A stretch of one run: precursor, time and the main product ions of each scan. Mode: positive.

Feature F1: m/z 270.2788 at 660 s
peak_list <- data.frame(moz = c(84.0813, 111.0854, 148.1122, 182.0961, 188.0941, 195.0616, 227.1334, 231.8738, 240.8707, 242.9080, 252.1987, 253.2703, 268.2660, 270.2816),
  I = c(6, 7, 4, 6, 5, 8, 7, 4, 7, 6, 4, 4, 7, 100))

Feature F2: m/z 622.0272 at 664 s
peak_list <- data.frame(moz = c(87.0445, 188.1087, 216.8206, 233.1826, 247.9357, 261.1792, 264.9337, 309.9566, 455.9806, 514.8026, 603.4579, 619.3510, 620.4070, 622.0272),
  I = c(10, 10, 12, 11, 14, 10, 10, 10, 18, 10, 10, 12, 16, 100))

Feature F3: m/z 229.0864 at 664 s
peak_list <- data.frame(moz = c(132.0500, 136.9629, 144.0525, 145.9547, 147.0914, 148.0513, 170.1158, 175.0425, 177.1246, 187.0410, 188.0868, 211.0775, 213.0557, 229.0847),
  I = c(5, 4, 5, 11, 5, 5, 6, 12, 6, 12, 5, 7, 7, 100))

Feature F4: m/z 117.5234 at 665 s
peak_list <- data.frame(moz = c(76.9339, 94.9364),
  I = c(100, 92))

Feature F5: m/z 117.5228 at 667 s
peak_list <- data.frame(moz = c(74.9395, 76.9337, 77.0055, 94.9460, 112.9584),
  I = c(88, 100, 81, 62, 96))

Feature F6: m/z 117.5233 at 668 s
peak_list <- data.frame(moz = c(75.9314, 76.9253, 94.9426, 104.9376),
  I = c(20, 31, 100, 29))

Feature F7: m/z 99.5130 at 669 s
peak_list <- data.frame(moz = c(79.0024, 97.0101, 98.0084),
  I = c(16, 100, 57))

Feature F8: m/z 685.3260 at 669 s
peak_list <- data.frame(moz = c(509.2582, 510.2542, 525.2903, 535.2673, 552.2713, 595.2822, 611.2933, 612.2938, 613.2994, 639.2815, 640.2915, 641.3375, 642.3329, 685.3223),
  I = c(14, 13, 22, 10, 17, 16, 17, 33, 14, 40, 17, 48, 14, 100))

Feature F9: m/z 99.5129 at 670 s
peak_list <- data.frame(moz = c(74.9387, 88.0245, 92.9477, 97.0107, 97.9893, 98.0093),
  I = c(18, 13, 12, 100, 11, 15))

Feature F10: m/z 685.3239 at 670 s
peak_list <- data.frame(moz = c(423.2155, 452.1679, 509.2427, 525.2894, 537.2551, 551.2436, 551.2809, 611.2869, 612.2854, 639.2754, 640.2883, 641.3306, 643.3573, 685.3290),
  I = c(16, 9, 13, 20, 9, 9, 10, 26, 34, 55, 25, 54, 13, 100))

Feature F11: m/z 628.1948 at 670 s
peak_list <- data.frame(moz = c(223.0619, 225.0434, 226.0438, 281.0511, 285.0131, 297.0840, 299.0628, 355.0700, 356.0735, 371.0997, 372.1007, 373.0941, 445.1150, 446.1206),
  I = c(46, 29, 10, 12, 35, 16, 35, 55, 22, 100, 15, 22, 18, 14))

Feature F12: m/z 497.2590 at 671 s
peak_list <- data.frame(moz = c(97.0305, 155.0032, 184.9902, 185.9868, 225.0484, 229.0350, 243.0532, 245.0452, 279.0893, 335.1486, 336.1322, 337.1518, 494.5672, 495.7587),
  I = c(12, 17, 12, 12, 34, 13, 12, 16, 19, 100, 13, 34, 15, 15))

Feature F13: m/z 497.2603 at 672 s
peak_list <- data.frame(moz = c(169.0162, 189.0061, 241.0359, 261.2171, 279.0945, 332.1544, 333.1402, 335.1514, 335.2583, 336.1519, 337.1469, 367.1472, 479.3014, 495.7592),
  I = c(26, 38, 21, 21, 28, 46, 22, 100, 28, 25, 47, 26, 22, 34))

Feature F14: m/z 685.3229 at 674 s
peak_list <- data.frame(moz = c(497.2538, 509.2519, 523.2631, 525.2796, 551.2656, 595.2890, 611.2897, 612.2946, 613.2905, 639.2797, 640.2830, 641.3304, 642.3395, 685.3240),
  I = c(7, 7, 7, 16, 9, 10, 13, 17, 7, 46, 12, 33, 13, 100))

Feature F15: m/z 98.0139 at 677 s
peak_list <- data.frame(moz = c(87.9998),
  I = c(100))

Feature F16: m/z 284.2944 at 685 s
peak_list <- data.frame(moz = c(215.8989, 220.8520, 228.8954, 233.8974, 235.8927, 238.8812, 240.2782, 243.8797, 251.9210, 261.8945, 262.8922, 279.9084, 282.2844, 284.2917),
  I = c(7, 7, 10, 13, 8, 10, 10, 8, 8, 29, 8, 11, 12, 100))

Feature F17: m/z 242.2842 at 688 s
peak_list <- data.frame(moz = c(131.0473, 173.0657, 205.9077, 210.8820, 211.8788, 214.1135, 217.8629, 228.8990, 238.8746, 242.2827),
  I = c(17, 10, 5, 7, 11, 9, 5, 4, 4, 100))

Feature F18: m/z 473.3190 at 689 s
peak_list <- data.frame(moz = c(90.9770, 162.1471, 248.8816, 249.0680, 250.0735, 284.8229, 305.1305, 306.1387, 361.1948, 362.1948, 363.2082, 417.2515, 471.3328, 473.3222),
  I = c(9, 6, 7, 34, 15, 8, 49, 9, 48, 11, 6, 34, 10, 100))

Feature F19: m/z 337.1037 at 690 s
peak_list <- data.frame(moz = c(83.0519, 85.1008, 97.1028, 137.1222, 195.1823, 200.1089, 237.2197, 242.8508, 255.8349, 308.8577, 319.2437, 321.3203, 322.3435, 331.8208),
  I = c(68, 100, 47, 85, 57, 60, 55, 47, 81, 81, 55, 83, 64, 49))

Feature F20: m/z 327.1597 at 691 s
peak_list <- data.frame(moz = c(197.0640, 228.8953, 233.9111, 239.0705, 243.8860, 261.8955, 271.0996, 279.9065, 281.8998, 284.2978, 284.9107, 285.1112, 325.3208, 327.1573),
  I = c(17, 25, 25, 25, 21, 59, 19, 77, 29, 100, 23, 41, 20, 67))

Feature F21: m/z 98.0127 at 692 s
peak_list <- data.frame(moz = c(79.0006, 88.0062, 98.0141),
  I = c(66, 100, 79))

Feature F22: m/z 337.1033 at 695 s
peak_list <- data.frame(moz = c(132.9916, 167.1479, 184.8650, 256.1367, 280.0983, 332.1343, 333.8906, 337.1022),
  I = c(14, 11, 9, 8, 7, 12, 6, 100))

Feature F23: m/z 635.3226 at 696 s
peak_list <- data.frame(moz = c(433.2398, 445.2050, 447.2238, 459.2239, 460.2241, 461.2338, 462.2336, 487.2434, 533.2546, 535.2775, 561.2859, 562.2890, 563.2988, 635.3234),
  I = c(2, 3, 5, 2, 7, 5, 4, 2, 4, 4, 16, 8, 6, 100))

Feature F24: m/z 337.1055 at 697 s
peak_list <- data.frame(moz = c(95.0857, 115.9664, 118.9694, 151.0010, 177.1611, 189.0024, 262.1299, 280.0554, 288.8805, 308.8858, 337.1041),
  I = c(10, 9, 17, 9, 14, 11, 10, 10, 11, 11, 100))

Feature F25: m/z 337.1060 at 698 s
peak_list <- data.frame(moz = c(111.1158, 118.9613, 136.9724, 137.9203, 157.0676, 176.9968, 190.9012, 229.0424, 264.2398, 268.8448, 319.7249, 335.1652, 335.2997, 337.1025),
  I = c(7, 7, 7, 5, 7, 10, 7, 6, 5, 10, 11, 7, 5, 100))

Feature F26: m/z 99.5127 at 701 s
peak_list <- data.frame(moz = c(82.0693, 88.0043, 88.0266, 97.0124, 97.0308, 98.0067),
  I = c(46, 65, 25, 100, 63, 79))

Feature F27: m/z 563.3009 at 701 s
peak_list <- data.frame(moz = c(405.2087, 419.2244, 432.1970, 433.1987, 434.2489, 435.2607, 447.2150, 448.2212, 461.2367, 462.2398, 507.2813, 535.2699, 536.2986, 563.2981),
  I = c(3, 7, 3, 8, 3, 7, 9, 5, 3, 4, 6, 8, 4, 100))

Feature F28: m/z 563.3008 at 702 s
peak_list <- data.frame(moz = c(406.2098, 419.2198, 420.2231, 421.2470, 432.2027, 433.2191, 434.2468, 447.2168, 448.2173, 449.2198, 461.2330, 535.2670, 535.3038, 563.3000),
  I = c(3, 4, 3, 3, 3, 3, 5, 11, 3, 4, 4, 6, 8, 100))

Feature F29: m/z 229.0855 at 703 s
peak_list <- data.frame(moz = c(95.0486, 119.9791, 137.1308, 146.0985, 163.9593, 164.1530, 165.9617, 175.0415, 186.9756, 188.1174, 197.0670, 202.0928, 214.0675, 229.0889),
  I = c(9, 8, 9, 8, 8, 7, 7, 25, 8, 9, 6, 9, 7, 100))

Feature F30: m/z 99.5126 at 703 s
peak_list <- data.frame(moz = c(88.0031, 93.0099, 96.9265, 97.0106, 97.0903),
  I = c(17, 14, 9, 100, 19))

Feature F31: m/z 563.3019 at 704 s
peak_list <- data.frame(moz = c(101.0729, 384.7317, 433.1932, 434.2407, 435.2591, 447.2168, 488.1715, 492.7648, 521.8955, 535.3024, 536.2992, 560.3743, 561.3107, 563.3040),
  I = c(6, 6, 5, 8, 10, 8, 5, 7, 6, 7, 8, 8, 16, 100))

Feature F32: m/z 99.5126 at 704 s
peak_list <- data.frame(moz = c(74.9357, 86.9966, 88.0044, 97.0110),
  I = c(8, 21, 49, 100))

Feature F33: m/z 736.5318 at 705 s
peak_list <- data.frame(moz = c(128.0420, 184.0764, 185.0220, 190.9010, 265.0604, 301.8283, 320.2559, 482.2956, 484.7720, 529.5025, 535.4018, 617.7725, 656.9821, 736.5338),
  I = c(1, 1, 1, 2, 1, 1, 1, 2, 2, 1, 1, 1, 1, 100))

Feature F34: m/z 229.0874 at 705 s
peak_list <- data.frame(moz = c(142.9942, 145.0920, 162.9708, 163.9554, 170.0742, 171.0809, 181.9761, 187.0725, 188.9688, 204.1030, 213.0513, 214.0719, 227.0800, 229.0852),
  I = c(8, 10, 9, 12, 9, 10, 20, 14, 11, 10, 21, 14, 9, 100))

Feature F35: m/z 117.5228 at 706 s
peak_list <- data.frame(moz = c(76.9317, 93.9449, 106.9466),
  I = c(85, 100, 95))

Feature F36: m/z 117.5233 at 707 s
peak_list <- data.frame(moz = c(93.9543, 94.9439, 95.9488),
  I = c(75, 75, 100))

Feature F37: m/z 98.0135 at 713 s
peak_list <- data.frame(moz = c(88.0079, 98.0141),
  I = c(44, 100))

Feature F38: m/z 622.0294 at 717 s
peak_list <- data.frame(moz = c(175.0288, 243.9406, 245.9406, 247.9326, 256.9009, 258.0913, 269.9339, 289.9472, 290.9272, 309.9462, 327.9998, 451.1526, 478.9996, 622.0294),
  I = c(11, 12, 14, 11, 9, 9, 12, 10, 10, 9, 9, 9, 10, 100))

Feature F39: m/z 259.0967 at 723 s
peak_list <- data.frame(moz = c(91.0061, 130.0873, 174.0300, 189.0524, 192.8704, 201.0519, 205.0466, 210.8897, 217.0517, 219.8755, 229.0512, 235.8982, 243.0608, 259.0943),
  I = c(7, 7, 8, 16, 8, 12, 15, 12, 11, 8, 31, 14, 18, 100))

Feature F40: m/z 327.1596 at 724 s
peak_list <- data.frame(moz = c(90.9811, 137.0568, 215.1055, 215.8900, 217.0518, 217.8772, 241.0494, 261.8932, 262.8985, 263.8802, 284.9135, 285.1115, 311.1377, 327.1618),
  I = c(15, 10, 11, 18, 19, 12, 12, 48, 20, 19, 13, 17, 15, 100))

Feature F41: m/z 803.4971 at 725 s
peak_list <- data.frame(moz = c(159.1147, 185.0123, 203.0241, 261.2224, 335.1566, 335.2535, 336.2665, 497.3111, 520.2906, 521.2988, 799.5233, 800.5234, 801.5357, 803.4989),
  I = c(3, 4, 5, 3, 3, 8, 5, 8, 9, 9, 100, 45, 7, 31))

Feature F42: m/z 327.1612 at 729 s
peak_list <- data.frame(moz = c(192.8764, 210.8902, 230.8891, 253.8991, 259.0865, 261.8944, 263.8926, 271.0971, 279.9068, 281.9041, 284.9051, 285.2874, 286.3138, 327.1584),
  I = c(18, 20, 13, 15, 11, 46, 36, 18, 45, 24, 11, 11, 14, 100))

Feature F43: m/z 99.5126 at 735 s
peak_list <- data.frame(moz = c(79.9984, 83.9389, 87.8862, 88.0039, 96.9905, 97.0104, 97.1051),
  I = c(14, 28, 19, 76, 28, 100, 11))

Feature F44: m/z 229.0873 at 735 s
peak_list <- data.frame(moz = c(141.9816, 145.9538, 147.0434, 163.9644, 184.8880, 186.9828, 202.9044, 204.9940, 205.9964, 212.0903, 213.0577, 213.1656, 227.0779, 229.0888),
  I = c(7, 26, 7, 18, 13, 8, 8, 7, 10, 8, 18, 7, 10, 100))

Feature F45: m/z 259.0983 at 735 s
peak_list <- data.frame(moz = c(123.0842, 161.0579, 172.0857, 189.0550, 201.0463, 215.0068, 215.1003, 217.0450, 228.0443, 229.0515, 238.9240, 243.0633, 243.1076, 259.0957),
  I = c(4, 4, 5, 27, 5, 5, 5, 4, 8, 13, 6, 10, 7, 100))

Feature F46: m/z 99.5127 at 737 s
peak_list <- data.frame(moz = c(88.0049, 92.9468, 97.0106),
  I = c(77, 17, 100))

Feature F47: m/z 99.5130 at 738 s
peak_list <- data.frame(moz = c(88.0056, 97.0093, 98.0081),
  I = c(11, 100, 29))

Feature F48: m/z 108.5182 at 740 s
peak_list <- data.frame(moz = c(97.9994, 98.0136, 98.9471),
  I = c(43, 100, 33))

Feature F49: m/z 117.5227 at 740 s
peak_list <- data.frame(moz = c(76.9318, 88.0079, 94.9478, 115.8965),
  I = c(78, 70, 100, 56))

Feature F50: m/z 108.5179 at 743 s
peak_list <- data.frame(moz = c(99.5128, 108.5162),
  I = c(30, 100))

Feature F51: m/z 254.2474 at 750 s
peak_list <- data.frame(moz = c(109.0655, 111.1181, 156.1080, 184.8868, 195.2152, 197.1039, 206.0812, 211.0806, 212.1970, 212.2343, 233.9364, 235.2089, 239.1564, 254.2510),
  I = c(13, 10, 11, 27, 10, 10, 13, 13, 17, 10, 11, 10, 16, 100))

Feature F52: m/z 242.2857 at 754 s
peak_list <- data.frame(moz = c(84.0891, 85.1009, 129.8591, 134.9777, 142.0805, 160.9482, 179.9845, 203.8948, 224.8990, 227.0640, 228.8896, 242.2841),
  I = c(8, 7, 5, 7, 10, 10, 7, 7, 7, 14, 8, 100))

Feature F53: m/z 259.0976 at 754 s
peak_list <- data.frame(moz = c(78.9341, 90.9744, 173.0687, 177.0532, 205.0467, 205.1204, 210.9031, 213.0926, 217.0497, 229.0503, 230.1356, 231.0701, 243.0648, 259.0992),
  I = c(9, 22, 6, 6, 13, 8, 7, 7, 7, 19, 7, 8, 8, 100))

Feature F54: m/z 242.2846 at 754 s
peak_list <- data.frame(moz = c(83.9688, 110.1061, 119.0578, 133.9771, 163.0989, 178.9449, 184.8902, 185.0995, 186.0606, 201.0540, 242.2874),
  I = c(9, 6, 7, 8, 7, 9, 13, 4, 6, 8, 100))

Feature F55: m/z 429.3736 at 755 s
peak_list <- data.frame(moz = c(137.0966, 149.0979, 163.1145, 165.0887, 166.0950, 177.0936, 205.1220, 219.1436, 233.1561, 253.9074, 257.1920, 258.8820, 427.3334, 429.3779),
  I = c(15, 15, 9, 55, 12, 7, 9, 9, 11, 7, 6, 6, 10, 100))

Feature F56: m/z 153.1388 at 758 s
peak_list <- data.frame(moz = c(96.0174, 112.0178, 124.0850, 125.0793, 137.0870, 153.1422),
  I = c(12, 12, 18, 7, 9, 100))

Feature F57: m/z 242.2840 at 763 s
peak_list <- data.frame(moz = c(90.9743, 131.0525, 133.9781, 158.9708, 160.9478, 162.9778, 187.0374, 188.1173, 196.9727, 197.0813, 197.9867, 214.0593, 233.9163, 242.2866),
  I = c(8, 5, 11, 6, 6, 8, 8, 6, 5, 5, 6, 6, 10, 100))

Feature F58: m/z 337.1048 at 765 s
peak_list <- data.frame(moz = c(121.1028, 140.0754, 190.9030, 211.1377, 222.8742, 226.2208, 271.0282, 295.9362, 298.9845, 317.1868, 321.1271, 323.1833, 335.2472, 337.1031),
  I = c(4, 4, 5, 3, 5, 4, 6, 4, 4, 4, 4, 4, 4, 100))

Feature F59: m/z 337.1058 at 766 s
peak_list <- data.frame(moz = c(111.1153, 118.0849, 156.1374, 175.0757, 213.1900, 263.1884, 269.0068, 270.9400, 271.1019, 295.7999, 296.3056, 320.7683, 335.2994, 337.1015),
  I = c(5, 5, 5, 5, 8, 6, 5, 5, 4, 4, 5, 7, 6, 100))

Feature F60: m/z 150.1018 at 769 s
peak_list <- data.frame(moz = c(80.9496, 84.0435, 99.1319, 110.0860, 119.0620, 124.0863, 133.0747, 148.0849, 150.1022),
  I = c(13, 11, 14, 6, 11, 23, 12, 10, 100))

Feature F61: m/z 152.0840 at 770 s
peak_list <- data.frame(moz = c(84.0472, 110.9106, 112.0706, 122.0966, 124.0851, 133.9300, 152.0874),
  I = c(22, 17, 14, 25, 48, 13, 100))

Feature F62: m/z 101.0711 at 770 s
peak_list <- data.frame(moz = c(98.0084, 101.0707),
  I = c(19, 100))

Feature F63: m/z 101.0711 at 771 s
peak_list <- data.frame(moz = c(88.9993, 101.0713),
  I = c(4, 100))

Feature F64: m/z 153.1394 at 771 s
peak_list <- data.frame(moz = c(85.0365, 94.9911, 110.0771, 112.0520, 112.0870, 113.0749, 124.0893, 126.0554, 131.8818, 136.0735, 153.1405),
  I = c(6, 4, 11, 6, 8, 4, 5, 3, 9, 8, 100))

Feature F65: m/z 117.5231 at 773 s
peak_list <- data.frame(moz = c(76.9358, 92.9437, 99.0452),
  I = c(70, 52, 100))

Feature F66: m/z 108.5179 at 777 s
peak_list <- data.frame(moz = c(99.5129, 108.5171),
  I = c(52, 100))

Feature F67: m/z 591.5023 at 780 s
peak_list <- data.frame(moz = c(136.1215, 149.1377, 233.2235, 261.2158, 268.2966, 286.8916, 309.3256, 310.3091, 313.2742, 327.3401, 335.2585, 573.4882, 588.5611, 591.4967),
  I = c(19, 21, 16, 61, 18, 20, 34, 85, 64, 52, 100, 23, 23, 74))

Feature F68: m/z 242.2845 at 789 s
peak_list <- data.frame(moz = c(85.0638, 91.9641, 134.0925, 161.1106, 172.1069, 184.8912, 189.0538, 199.2281, 213.1363, 226.0921, 228.0827, 228.9022, 238.8787, 242.2826),
  I = c(8, 7, 6, 8, 5, 8, 11, 7, 7, 12, 6, 8, 12, 100))

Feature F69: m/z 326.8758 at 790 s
peak_list <- data.frame(moz = c(90.9760, 157.9944, 158.9081, 158.9633, 233.9029, 253.9156, 261.8935, 263.8928, 265.8909, 279.9028, 279.9791, 281.9001, 284.9072, 286.8202),
  I = c(53, 16, 17, 49, 31, 18, 70, 31, 16, 100, 20, 32, 25, 18))

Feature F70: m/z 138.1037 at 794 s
peak_list <- data.frame(moz = c(83.0611, 116.9738, 138.1038),
  I = c(12, 10, 100))

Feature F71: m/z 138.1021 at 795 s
peak_list <- data.frame(moz = c(116.9725, 138.1025),
  I = c(25, 100))

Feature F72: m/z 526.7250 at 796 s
peak_list <- data.frame(moz = c(90.9742, 133.0796, 175.0326, 184.8892, 190.9028, 191.9042, 208.9091, 294.2100, 356.1802, 359.8123, 398.7524, 484.9314, 509.4083, 524.4260),
  I = c(6, 5, 6, 11, 100, 7, 13, 6, 6, 6, 9, 7, 6, 6))

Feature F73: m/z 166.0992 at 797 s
peak_list <- data.frame(moz = c(84.0461, 106.9615, 107.0635, 107.9689, 109.1028, 122.0800, 123.0910, 124.0859, 125.0831, 126.0787, 147.0906, 148.0808, 149.0805, 166.0994),
  I = c(6, 5, 5, 7, 5, 5, 10, 12, 14, 5, 7, 4, 8, 100))

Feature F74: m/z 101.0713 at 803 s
peak_list <- data.frame(moz = c(98.0090, 101.0706),
  I = c(15, 100))

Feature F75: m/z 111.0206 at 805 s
peak_list <- data.frame(moz = c(88.0053, 89.0037, 93.0432, 97.0100, 98.0049, 100.0128, 106.0141, 107.0142, 111.0219),
  I = c(12, 9, 5, 100, 6, 16, 46, 27, 13))

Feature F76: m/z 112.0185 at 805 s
peak_list <- data.frame(moz = c(74.9369, 78.9991, 83.9969, 88.0032, 89.0041, 90.0012, 97.0105, 98.0077, 100.0115, 105.9899, 106.0151, 107.0129, 109.0165, 110.0175),
  I = c(10, 8, 10, 29, 17, 8, 100, 31, 9, 10, 45, 41, 15, 16))

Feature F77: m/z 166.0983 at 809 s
peak_list <- data.frame(moz = c(80.9480, 82.0648, 83.0641, 97.0753, 109.1023, 122.0808, 123.0733, 124.0847, 137.0882, 149.0907),
  I = c(49, 32, 64, 35, 30, 22, 34, 52, 36, 100))

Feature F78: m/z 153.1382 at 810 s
peak_list <- data.frame(moz = c(83.0568, 95.0458, 96.0699, 99.0855, 109.0776, 110.0726, 111.0667, 112.0534, 125.1045, 153.1407),
  I = c(12, 4, 4, 9, 8, 10, 4, 8, 6, 100))

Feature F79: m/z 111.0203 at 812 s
peak_list <- data.frame(moz = c(78.9984, 79.9975, 87.0569, 88.0066, 89.0065, 97.0100, 97.1319, 98.0062, 98.9888, 100.0138, 106.0149, 107.0092, 108.1266, 111.0206),
  I = c(14, 3, 10, 38, 5, 100, 7, 13, 8, 11, 41, 11, 7, 7))

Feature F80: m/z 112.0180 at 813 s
peak_list <- data.frame(moz = c(84.9000, 89.0041, 97.0092, 98.0087, 99.0072, 100.0114, 101.0144, 106.0147, 107.0150, 108.0118, 109.0134, 109.9997, 110.0185, 112.0165),
  I = c(5, 20, 100, 23, 6, 6, 8, 29, 15, 5, 10, 6, 20, 11))

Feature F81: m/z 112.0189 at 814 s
peak_list <- data.frame(moz = c(79.0000, 84.8956, 88.0053, 89.0050, 90.0010, 97.0106, 97.1078, 98.0070, 100.0127, 106.0151, 107.0131, 109.0185, 110.0146, 112.0223),
  I = c(11, 9, 24, 13, 6, 100, 6, 28, 16, 51, 31, 30, 6, 9))

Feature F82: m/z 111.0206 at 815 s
peak_list <- data.frame(moz = c(79.0000, 88.0058, 97.0102, 98.0081, 100.0039, 101.0068, 106.0155, 107.0115, 107.9483, 109.0032, 109.0204, 109.0801),
  I = c(6, 27, 100, 27, 10, 4, 46, 5, 6, 2, 10, 5))

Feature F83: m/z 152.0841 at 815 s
peak_list <- data.frame(moz = c(78.8892, 82.9415, 92.0479, 109.0751, 110.0351, 110.0703, 110.0962, 111.0755, 124.0907, 125.1063, 133.9285, 134.0704, 135.0628, 152.0824),
  I = c(10, 9, 8, 8, 7, 4, 6, 13, 11, 7, 7, 5, 10, 100))

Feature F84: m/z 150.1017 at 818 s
peak_list <- data.frame(moz = c(80.9467, 82.9470, 93.0724, 116.9706, 133.0733, 136.1008, 150.1024),
  I = c(25, 12, 5, 5, 8, 4, 100))

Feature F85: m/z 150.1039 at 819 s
peak_list <- data.frame(moz = c(80.9511, 82.9470, 120.0889, 123.0896, 123.9736, 132.0858, 133.0822, 150.1067),
  I = c(11, 21, 8, 14, 20, 9, 11, 100))

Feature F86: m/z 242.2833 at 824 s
peak_list <- data.frame(moz = c(97.0934, 107.9673, 109.0983, 115.9627, 175.0287, 176.0902, 184.0494, 186.1008, 186.1173, 200.2044, 202.2105, 211.0780, 225.0836, 227.0863),
  I = c(40, 100, 33, 33, 25, 32, 28, 37, 37, 32, 29, 37, 26, 39))

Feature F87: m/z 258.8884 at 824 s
peak_list <- data.frame(moz = c(90.9785, 115.0383, 130.9936, 133.0539, 162.0659, 190.9028, 205.0517, 216.1172, 229.0409, 231.0643, 241.0542, 243.0806, 257.1251, 257.2502),
  I = c(100, 13, 19, 19, 16, 14, 39, 29, 14, 15, 14, 17, 30, 16))

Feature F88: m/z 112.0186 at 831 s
peak_list <- data.frame(moz = c(83.0584, 84.9422, 89.0006, 91.0090, 95.0602, 97.0094, 100.0140, 101.0126, 106.0146, 107.0123, 109.0148, 110.0178),
  I = c(29, 14, 28, 32, 22, 61, 65, 51, 100, 97, 95, 54))

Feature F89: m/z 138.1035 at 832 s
peak_list <- data.frame(moz = c(77.9294, 80.9465, 96.0529, 96.0828, 97.0793, 115.9629, 121.0803, 123.0697, 123.0873, 126.0103, 135.0555, 138.1047),
  I = c(5, 10, 5, 8, 5, 5, 6, 6, 5, 9, 3, 100))

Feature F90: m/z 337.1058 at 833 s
peak_list <- data.frame(moz = c(80.9456, 90.9819, 150.0093, 158.9703, 173.9550, 208.8920, 233.1002, 242.8476, 244.1550, 268.8506, 296.3309, 335.1392, 335.3127, 337.1034),
  I = c(2, 3, 2, 3, 2, 3, 2, 3, 2, 2, 2, 2, 2, 100))

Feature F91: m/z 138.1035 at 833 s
peak_list <- data.frame(moz = c(80.9502, 94.0742, 98.0961, 109.0765, 117.9818, 121.0797, 122.0569, 138.1026),
  I = c(5, 7, 9, 8, 10, 9, 7, 100))

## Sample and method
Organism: Citrus sinensis
Mass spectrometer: maXis 4G
Preparation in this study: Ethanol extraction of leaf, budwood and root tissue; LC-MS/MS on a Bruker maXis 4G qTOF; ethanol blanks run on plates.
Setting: orchard grove
Health: Sick
Material: Leaf
Genotype: rootstock Swingle
Extract: ethanol
Strain: Valencia scion
Disease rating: 4
Project: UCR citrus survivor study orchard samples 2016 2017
